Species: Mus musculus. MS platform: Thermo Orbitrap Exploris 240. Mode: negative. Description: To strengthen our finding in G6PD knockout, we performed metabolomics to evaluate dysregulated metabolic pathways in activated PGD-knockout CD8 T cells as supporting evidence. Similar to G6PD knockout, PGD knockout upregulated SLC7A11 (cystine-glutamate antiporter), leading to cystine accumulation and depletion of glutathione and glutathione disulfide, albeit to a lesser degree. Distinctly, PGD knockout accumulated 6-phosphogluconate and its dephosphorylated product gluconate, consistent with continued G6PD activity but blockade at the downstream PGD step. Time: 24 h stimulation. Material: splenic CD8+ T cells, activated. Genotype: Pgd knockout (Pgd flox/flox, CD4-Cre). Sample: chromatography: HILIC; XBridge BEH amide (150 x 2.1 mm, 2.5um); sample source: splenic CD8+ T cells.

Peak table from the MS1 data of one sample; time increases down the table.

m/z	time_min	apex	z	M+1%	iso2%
295.227	2.38	1.9e5	-	-	-
249.893	2.38	1.8e5	-	-	-
261.149	2.38	1.8e5	-	-	-
321.243	2.38	1.7e5	-	-	-
423.204	2.38	1.5e5	-	-	-
197.154	2.38	1.4e5	-	-	-
223.798	2.38	1.3e5	-	-	-
340.284	2.38	1.2e5	-	-	-
324.291	2.38	7.8e4	-	-	-
244.137	2.39	7.2e5	-	-	-
289.217	2.39	5.8e5	1	22	-
398.362	2.39	5.6e5	1	24	-
461.398	2.39	5.5e5	1	35	-
450.091	2.39	4.0e5	1	38	-
359.544	2.39	3.8e5	-	-	-
214.833	2.39	3.4e5	-	-	-
212.835	2.39	3.3e5	-	-	-
194.082	2.39	2.7e5	-	-	-
443.246	2.39	2.6e5	-	-	-
384.346	2.39	2.4e5	-	-	-
395.209	2.39	1.8e5	-	-	-
282.244	2.39	1.6e5	-	-	-
230.155	2.39	1.6e5	-	-	-
293.212	2.39	1.1e5	-	-	-
250.145	2.39	1.1e5	-	-	-
221.800	2.39	1.1e5	-	-	-
674.128	2.39	1.0e5	1	66	-
211.170	2.39	9.6e4	-	-	-
254.212	2.39	8.7e4	-	-	-
312.254	2.39	8.3e4	-	-	-
247.810	2.39	8.2e4	-	-	-
209.949	2.39	8.1e4	-	-	-
298.238	2.39	7.6e4	-	-	-
290.212	2.39	7.3e4	-	-	-
370.331	2.41	4.7e5	1	31	-
363.183	2.41	4.3e5	-	-	-
467.213	2.41	2.9e5	-	-	-
296.295	2.41	2.4e5	-	-	-
600.109	2.41	2.0e5	-	-	-
263.165	2.41	2.0e5	-	-	-
489.430	2.41	1.8e5	-	-	-
352.183	2.41	1.6e5	-	-	-
150.009	2.41	1.5e5	-	-	-
434.005	2.41	1.5e5	-	-	-
240.197	2.41	1.5e5	-	-	-
750.126	2.41	1.4e5	-	-	-
445.083	2.41	1.4e5	-	-	-
517.337	2.41	1.2e5	-	-	-
291.196	2.41	1.1e5	-	-	-
465.015	2.41	8.9e4	-	-	-
581.049	2.41	7.8e4	-	-	-
824.146	2.41	7.7e4	-	-	-
119.035	2.41	6.8e4	-	-	-
266.074	2.41	6.5e4	-	-	-
301.767	2.41	5.6e4	-	-	-
225.795	2.41	5.5e4	-	-	-
299.259	2.43	7.1e5	1	27	-
176.021	2.43	6.6e5	2	17	-
373.043	2.43	6.3e5	1	31	16
447.063	2.43	5.9e5	1	22	19
402.019	2.43	4.9e5	-	-	-
343.168	2.43	4.7e5	1	28	-
397.152	2.43	4.5e5	-	-	-
247.170	2.43	3.2e5	-	-	-
298.046	2.43	3.2e5	-	-	-
433.065	2.43	3.0e5	-	-	-
521.082	2.43	2.8e5	1	38	24
526.090	2.43	2.4e5	-	-	-
299.044	2.43	2.3e5	-	-	-
186.906	2.43	2.2e5	-	-	-
676.108	2.43	2.1e5	1	52	-
396.347	2.43	1.9e5	-	-	-
376.072	2.43	1.8e5	-	-	-
114.020	2.43	1.8e5	-	-	-
88.004	2.43	1.8e5	-	-	-
230.121	2.43	1.8e5	-	-	-
219.175	2.43	1.7e5	-	-	-
216.830	2.43	1.6e5	-	-	-
74.991	2.43	1.5e5	-	-	-
375.029	2.43	1.3e5	-	-	-
234.150	2.43	1.3e5	-	-	-
246.805	2.43	1.1e5	-	-	-
241.039	2.43	1.1e5	-	-	-
159.887	2.43	1.1e5	-	-	-
191.144	2.43	1.0e5	-	-	-
441.161	2.43	1.0e5	-	-	-
189.128	2.43	9.6e4	-	-	-
361.237	2.43	9.5e4	-	-	-
304.770	2.43	8.3e4	-	-	-
453.999	2.43	7.5e4	-	-	-
335.107	2.43	7.0e4	-	-	-
270.207	2.43	6.5e4	-	-	-
444.190	2.44	7.5e5	1	17	-
248.894	2.44	7.4e5	-	-	-
251.165	2.44	6.7e5	1	15	-
298.166	2.44	6.6e5	1	15	-
438.025	2.44	5.8e5	1	21	-
235.134	2.44	5.1e5	-	-	-
340.160	2.44	4.3e5	-	-	-
242.176	2.44	3.6e5	-	-	-
250.892	2.44	3.4e5	-	-	-
335.223	2.44	3.4e5	-	-	-
328.285	2.44	3.0e5	1	33	-
730.185	2.44	3.0e5	-	-	-
297.170	2.44	3.0e5	-	-	-
602.089	2.44	2.4e5	1	54	31
323.171	2.44	2.3e5	-	-	-
329.170	2.44	2.2e5	-	-	-
452.071	2.44	2.2e5	-	-	-
295.122	2.44	2.1e5	-	-	-
91.021	2.44	2.0e5	-	-	-
221.874	2.44	1.8e5	-	-	-
474.097	2.44	1.8e5	-	-	-
416.021	2.44	1.7e5	-	-	-
533.405	2.44	1.7e5	1	37	-
342.299	2.44	1.6e5	-	-	-
407.227	2.44	1.5e5	-	-	-
92.021	2.44	1.5e5	-	-	-
268.264	2.44	1.5e5	-	-	-
441.215	2.44	1.4e5	-	-	-
389.075	2.44	1.4e5	-	-	-
164.084	2.44	1.2e5	-	-	-
203.087	2.44	1.1e5	-	-	-
249.149	2.44	1.1e5	-	-	-
238.145	2.44	1.1e5	-	-	-
386.326	2.44	9.3e4	-	-	-
265.148	2.44	7.4e4	-	-	-
699.216	2.44	6.8e4	-	-	-
165.021	2.44	6.5e4	-	-	-
371.064	2.46	4.7e5	-	-	-
300.080	2.46	4.3e5	-	-	-
227.693	2.46	3.2e5	-	-	-
361.185	2.46	3.1e5	-	-	-
301.166	2.46	2.6e5	-	-	-
178.047	2.46	2.6e5	-	-	-
167.144	2.46	2.4e5	-	-	-
667.190	2.46	2.3e5	-	-	-
334.089	2.46	2.3e5	2	42	-
154.063	2.46	1.9e5	-	-	-
349.103	2.46	1.8e5	-	-	-
183.139	2.46	1.5e5	-	-	-
219.139	2.46	1.2e5	-	-	-
357.099	2.46	1.2e5	-	-	-
149.097	2.46	1.2e5	-	-	-
300.025	2.46	1.1e5	-	-	-
301.023	2.46	9.9e4	-	-	-
507.030	2.46	9.4e4	-	-	-
372.310	2.46	8.6e4	-	-	-
311.223	2.46	8.4e4	-	-	-
358.237	2.46	8.0e4	-	-	-
370.294	2.46	7.8e4	-	-	-
307.176	2.46	7.8e4	-	-	-
167.020	2.46	7.6e4	-	-	-
147.012	2.46	7.1e4	-	-	-
279.196	2.46	5.9e4	-	-	-
196.994	2.46	5.6e4	-	-	-
303.181	2.46	5.4e4	-	-	-
254.140	2.46	5.2e4	-	-	-
299.026	2.48	6.6e5	-	-	-
528.070	2.48	2.1e5	1	28	21
337.238	2.48	1.4e5	-	-	-
255.242	2.48	1.3e5	-	-	-
517.233	2.48	1.2e5	-	-	-
437.290	2.48	1.2e5	-	-	-
225.149	2.48	1.0e5	-	-	-
373.061	2.48	8.3e4	-	-	-
269.176	2.48	7.3e4	-	-	-
545.171	2.48	6.8e4	-	-	-
345.299	2.48	6.3e4	-	-	-
495.299	2.48	6.3e4	-	-	-
432.154	2.48	6.0e4	-	-	-
154.947	2.48	5.5e4	-	-	-
237.150	2.49	6.4e5	1	14	-
265.130	2.49	5.6e5	-	-	-
242.056	2.49	3.4e5	-	-	-
415.305	2.49	2.7e5	-	-	-
414.358	2.49	2.5e5	1	26	-
354.336	2.49	1.6e5	-	-	-
178.815	2.49	1.4e5	-	-	-
325.133	2.49	1.4e5	-	-	-
307.122	2.49	1.1e5	-	-	-
243.053	2.49	1.1e5	-	-	-
255.225	2.49	9.4e4	-	-	-
241.181	2.49	9.4e4	-	-	-
292.138	2.49	8.8e4	-	-	-
193.087	2.49	8.6e4	-	-	-
176.817	2.49	8.2e4	-	-	-
216.106	2.49	6.8e4	-	-	-
268.821	2.49	5.9e4	-	-	-
283.255	2.49	5.3e4	-	-	-
99.008	2.49	4.7e4	-	-	-
253.145	2.51	7.0e5	1	13	-
389.289	2.51	6.5e5	1	21	-
232.171	2.51	5.8e5	1	14	-
222.765	2.51	4.7e5	-	-	-
224.763	2.51	3.5e5	-	-	-
115.040	2.51	2.7e5	-	-	-
201.822	2.51	2.3e5	-	-	-
199.824	2.51	2.1e5	-	-	-
325.151	2.51	1.8e5	-	-	-
281.176	2.51	1.7e5	-	-	-
220.767	2.51	1.6e5	-	-	-
281.125	2.51	1.4e5	-	-	-
209.154	2.51	1.3e5	-	-	-
191.108	2.51	1.3e5	-	-	-
290.754	2.51	1.1e5	-	-	-
236.075	2.51	1.1e5	-	-	-
292.753	2.51	7.4e4	-	-	-
169.123	2.51	7.3e4	-	-	-
289.748	2.51	7.2e4	-	-	-
226.761	2.51	6.9e4	-	-	-
315.694	2.51	6.3e4	-	-	-
177.092	2.51	6.0e4	-	-	-
324.766	2.51	5.2e4	-	-	-
222.103	2.51	4.7e4	-	-	-
311.296	2.51	4.3e4	-	-	-
221.104	2.53	7.1e5	-	-	-
289.087	2.53	3.3e5	-	-	-
165.894	2.53	1.9e5	-	-	-
178.844	2.53	1.7e5	-	-	-
163.896	2.53	1.6e5	-	-	-
313.696	2.53	1.5e5	-	-	-
180.842	2.53	1.5e5	-	-	-
311.698	2.53	1.5e5	-	-	-
285.752	2.53	1.5e5	-	-	-
287.750	2.53	1.3e5	-	-	-
161.100	2.53	1.1e5	-	-	-
487.150	2.53	9.0e4	2	50	-
460.185	2.53	6.8e4	-	-	-
283.754	2.53	5.7e4	-	-	-
309.700	2.53	5.5e4	-	-	-
291.793	2.53	4.4e4	-	-	-
242.013	2.53	3.9e4	-	-	-
283.254	2.53	3.8e4	-	-	-
413.196	2.54	2.9e5	1	24	-
143.912	2.54	7.4e4	-	-	-
141.915	2.54	6.6e4	-	-	-
378.052	2.54	6.0e4	-	-	-
182.825	2.54	3.9e4	-	-	-
260.780	2.56	5.7e5	-	-	-
256.784	2.56	4.9e5	-	-	-
279.124	2.56	4.5e5	1	14	-
145.051	2.56	2.0e5	-	-	-
353.180	2.56	1.8e5	-	-	-
407.632	2.56	1.4e5	2	56	-
128.072	2.56	1.2e5	-	-	-
219.103	2.56	9.0e4	-	-	-
365.116	2.56	8.0e4	-	-	-
262.779	2.56	7.7e4	-	-	-
240.876	2.56	7.6e4	-	-	-
226.145	2.56	7.2e4	-	-	-
285.171	2.56	6.0e4	-	-	-
257.212	2.56	5.4e4	-	-	-
294.161	2.56	5.3e4	-	-	-
514.018	2.56	5.2e4	-	-	-
356.155	2.56	5.0e4	-	-	-
433.011	2.56	4.5e4	-	-	-
298.275	2.56	4.4e4	-	-	-
114.939	2.56	4.2e4	-	-	-
356.679	2.56	3.9e4	-	-	-
306.769	2.56	3.8e4	-	-	-
207.865	2.58	6.2e5	-	-	-
236.879	2.58	4.8e5	-	-	-
238.878	2.58	4.5e5	-	-	-
221.118	2.58	2.4e5	-	-	-
296.798	2.58	1.4e5	-	-	-
202.091	2.58	9.9e4	-	-	-
404.625	2.58	9.5e4	-	-	-
195.103	2.58	7.5e4	-	-	-
223.097	2.58	7.4e4	-	-	-
324.774	2.58	5.8e4	-	-	-
278.176	2.58	5.8e4	-	-	-
406.624	2.58	3.6e4	-	-	-
358.677	2.58	3.6e4	-	-	-
192.889	2.58	3.5e4	-	-	-
328.770	2.58	3.3e4	-	-	-
158.061	2.59	5.2e5	1	8	-
418.138	2.59	3.7e5	1	15	-
294.800	2.59	3.4e5	-	-	-
454.051	2.59	2.9e5	1	21	14
347.714	2.59	2.2e5	-	-	-
402.627	2.59	1.9e5	-	-	-
349.712	2.59	1.6e5	-	-	-
445.186	2.59	1.4e5	-	-	-
400.629	2.59	1.4e5	-	-	-
155.071	2.59	1.4e5	-	-	-
240.063	2.59	1.1e5	-	-	-
115.940	2.59	9.6e4	-	-	-
351.710	2.59	6.3e4	-	-	-
114.934	2.59	5.3e4	-	-	-
223.860	2.59	5.0e4	-	-	-
493.559	2.59	4.8e4	-	-	-
398.631	2.59	4.5e4	-	-	-
162.056	2.59	4.1e4	-	-	-
270.244	2.59	3.8e4	-	-	-
489.563	2.59	3.7e4	-	-	-
267.160	2.61	3.6e5	1	12	-
292.802	2.61	2.5e5	-	-	-
445.199	2.61	1.1e5	-	-	-
448.174	2.61	8.8e4	-	-	-
345.715	2.61	7.9e4	-	-	-
385.177	2.61	7.2e4	-	-	-
491.561	2.61	5.7e4	-	-	-
114.940	2.61	4.7e4	-	-	-
278.001	2.61	4.2e4	-	-	-
169.087	2.61	3.3e4	-	-	-
267.822	2.63	1.3e5	-	-	-
284.753	2.63	1.0e5	-	-	-
265.824	2.63	8.3e4	-	-	-
286.751	2.63	7.4e4	-	-	-
383.731	2.63	6.9e4	-	-	-
243.197	2.63	6.5e4	-	-	-
170.028	2.63	6.3e4	-	-	-
213.150	2.63	6.1e4	-	-	-
301.006	2.63	5.7e4	-	-	-
438.645	2.63	5.4e4	-	-	-
116.936	2.63	5.1e4	-	-	-
282.755	2.63	4.3e4	-	-	-
173.118	2.63	3.7e4	-	-	-
303.681	2.65	3.1e5	-	-	-
301.683	2.65	2.5e5	-	-	-
311.135	2.65	2.1e5	-	-	-
305.679	2.65	1.6e5	-	-	-
252.884	2.65	1.1e5	-	-	-
150.009	2.65	1.1e5	-	-	-
226.062	2.65	1.0e5	-	-	-
289.102	2.65	8.9e4	-	-	-
151.006	2.65	6.6e4	-	-	-
313.239	2.65	6.5e4	-	-	-
315.254	2.65	6.5e4	-	-	-
299.685	2.65	6.3e4	-	-	-
252.114	2.65	5.6e4	-	-	-
418.068	2.65	4.6e4	-	-	-
436.647	2.65	4.4e4	-	-	-
205.834	2.65	3.6e4	-	-	-
181.051	2.65	3.6e4	-	-	-
254.882	2.67	1.2e5	-	-	-
235.954	2.67	1.0e5	-	-	-
135.045	2.68	3.3e5	-	-	-
188.075	2.68	1.2e5	-	-	-
144.046	2.68	1.2e5	-	-	-
306.678	2.68	5.0e4	-	-	-
336.899	2.68	4.6e4	-	-	-
439.999	2.68	4.4e4	-	-	-
137.024	2.68	4.1e4	-	-	-
358.991	2.68	3.4e4	-	-	-
641.211	2.70	3.2e5	-	-	-
208.106	2.70	2.7e5	-	-	-
241.039	2.70	1.5e5	-	-	-
321.100	2.70	1.3e5	2	39	-
429.191	2.70	7.2e4	-	-	-
432.311	2.70	6.7e4	-	-	-
563.234	2.70	6.4e4	-	-	-
249.023	2.70	6.4e4	-	-	-
329.650	2.70	6.3e4	-	-	-
403.324	2.70	5.9e4	-	-	-
489.213	2.70	5.9e4	-	-	-
225.113	2.70	4.7e4	-	-	-
121.032	2.70	4.5e4	-	-	-
392.088	2.72	8.8e4	-	-	-
283.093	2.72	6.5e4	-	-	-
304.681	2.72	6.4e4	-	-	-
300.026	2.72	5.8e4	-	-	-
302.683	2.72	5.0e4	-	-	-
530.091	2.72	4.0e4	-	-	-
146.025	2.72	3.5e4	-	-	-
333.593	2.73	6.4e5	-	-	-
299.027	2.73	3.8e5	-	-	-
129.092	2.73	2.9e5	-	-	-
380.031	2.73	2.1e5	1	17	12
181.087	2.73	9.6e4	-	-	-
474.134	2.73	6.4e4	-	-	-
296.082	2.73	6.0e4	-	-	-
329.191	2.73	4.9e4	-	-	-
301.024	2.73	4.8e4	-	-	-
334.090	2.75	1.0e5	2	41	-
667.191	2.77	2.7e5	1	38	-
204.067	2.77	1.5e5	-	-	-
391.072	2.77	1.1e5	-	-	-
194.869	2.77	9.8e4	-	-	-
445.186	2.77	9.2e4	1	24	-
196.867	2.77	8.2e4	-	-	-
263.628	2.77	7.0e4	-	-	-
76.779	2.77	5.7e4	-	-	-
456.030	2.77	3.9e4	-	-	-
234.358	2.78	6.4e5	3	40	-
229.135	2.78	6.2e5	1	12	-
76.970	2.78	3.9e5	-	-	-
267.091	2.78	2.6e5	1	9	-
233.093	2.78	1.8e5	-	-	-
329.094	2.78	1.6e5	1	16	-
615.232	2.78	1.5e5	-	-	-
200.075	2.78	1.0e5	-	-	-
105.936	2.78	8.0e4	-	-	-
185.082	2.78	6.2e4	-	-	-
133.042	2.78	5.6e4	-	-	-
377.232	2.78	5.5e4	-	-	-
235.024	2.78	4.5e4	-	-	-
107.934	2.78	4.2e4	-	-	-
393.069	2.78	3.5e4	-	-	-
